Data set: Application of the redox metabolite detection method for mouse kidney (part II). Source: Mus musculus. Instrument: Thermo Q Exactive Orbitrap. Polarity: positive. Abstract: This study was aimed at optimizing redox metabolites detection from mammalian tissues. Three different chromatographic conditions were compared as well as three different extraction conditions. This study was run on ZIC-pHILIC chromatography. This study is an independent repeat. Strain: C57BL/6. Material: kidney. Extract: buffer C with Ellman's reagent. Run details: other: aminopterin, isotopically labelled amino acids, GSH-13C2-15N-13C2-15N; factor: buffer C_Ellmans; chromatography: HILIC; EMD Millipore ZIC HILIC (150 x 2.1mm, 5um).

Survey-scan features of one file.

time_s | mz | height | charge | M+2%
1232 | 436.726 | 2.2e5 | - | -
1232 | 498.726 | 1.7e5 | - | -
1232 | 356.778 | 1.3e5 | - | -
1232 | 372.752 | 1.1e5 | - | -
1232 | 438.724 | 9.4e4 | - | -
1232 | 636.639 | 9.2e4 | - | -
1232 | 630.682 | 5.4e4 | - | -
1232 | 599.681 | 4.7e4 | - | -
1234 | 376.788 | 5.1e5 | - | -
1234 | 96.928 | 2.6e5 | - | -
1234 | 676.657 | 1.6e5 | - | -
1234 | 438.788 | 1.5e5 | - | -
1234 | 514.700 | 1.4e5 | - | -
1234 | 478.742 | 1.2e5 | - | -
1234 | 760.639 | 1.2e5 | - | -
1234 | 336.811 | 1.2e5 | - | -
1234 | 640.699 | 1.1e5 | - | -
1234 | 538.745 | 1.0e5 | - | -
1234 | 562.725 | 8.3e4 | - | -
1234 | 590.611 | 6.0e4 | - | -
1234 | 898.553 | 5.9e4 | - | -
1234 | 234.865 | 5.4e4 | - | -
1234 | 799.595 | 5.3e4 | - | -
1234 | 638.669 | 5.3e4 | - | -
1234 | 576.637 | 5.1e4 | - | -
1234 | 860.595 | 4.8e4 | - | -
1235 | 276.831 | 5.6e5 | - | -
1235 | 370.754 | 2.8e5 | - | -
1235 | 180.871 | 1.2e5 | - | -
1235 | 452.700 | 1.0e5 | - | -
1235 | 836.550 | 6.1e4 | - | -
1235 | 587.691 | 5.8e4 | - | -
1235 | 652.612 | 5.2e4 | - | -
1235 | 730.637 | 5.1e4 | - | -
1237 | 316.785 | 3.7e5 | - | -
1237 | 414.744 | 3.1e5 | - | -
1237 | 338.832 | 2.2e5 | - | -
1237 | 576.701 | 1.7e5 | 1 | 57
1237 | 662.681 | 1.0e5 | - | -
1237 | 678.655 | 9.2e4 | 1 | 64
1237 | 762.639 | 7.5e4 | - | -
1237 | 714.613 | 7.1e4 | - | -
1237 | 538.681 | 6.8e4 | - | -
1237 | 778.612 | 5.6e4 | - | -
1237 | 674.589 | 5.4e4 | - | -
1237 | 738.593 | 5.3e4 | - | -
1237 | 687.647 | 4.9e4 | - | -
1237 | 580.701 | 4.9e4 | - | -
1237 | 688.646 | 4.9e4 | - | -
1238 | 638.701 | 2.4e5 | - | -
1238 | 378.786 | 1.8e5 | - | -
1238 | 234.840 | 1.8e5 | - | -
1238 | 172.919 | 1.3e5 | - | -
1238 | 698.639 | 1.2e5 | 1 | -
1238 | 624.725 | 1.2e5 | - | -
1238 | 798.596 | 1.2e5 | - | -
1238 | 614.656 | 8.9e4 | - | -
1238 | 574.638 | 8.9e4 | - | -
1238 | 776.613 | 8.2e4 | - | -
1238 | 522.771 | 7.6e4 | - | -
1238 | 552.655 | 6.9e4 | - | -
1238 | 454.697 | 5.8e4 | - | -
1238 | 318.783 | 5.5e4 | - | -
1238 | 500.702 | 4.7e4 | - | -
1240 | 232.842 | 5.9e5 | - | -
1240 | 476.744 | 2.7e5 | - | -
1240 | 278.829 | 1.7e5 | - | -
1240 | 254.865 | 1.7e5 | - | -
1240 | 598.682 | 1.5e5 | - | -
1240 | 416.742 | 1.3e5 | - | -
1240 | 516.698 | 8.7e4 | - | -
1240 | 440.786 | 6.3e4 | - | -
1240 | 814.569 | 5.8e4 | - | -
1240 | 176.867 | 5.3e4 | - | -
1240 | 900.549 | 4.9e4 | - | -
1241 | 332.789 | 1.1e5 | - | -
1241 | 290.832 | 5.5e4 | - | -
1241 | 470.701 | 5.2e4 | - | -
1243 | 648.659 | 4.7e4 | - | -
1247 | 402.783 | 5.1e4 | - | -
1247 | 512.711 | 4.8e4 | - | -
1249 | 320.837 | 9.4e4 | - | -
1250 | 454.727 | 7.6e4 | - | -
1252 | 399.251 | 3.8e5 | - | -
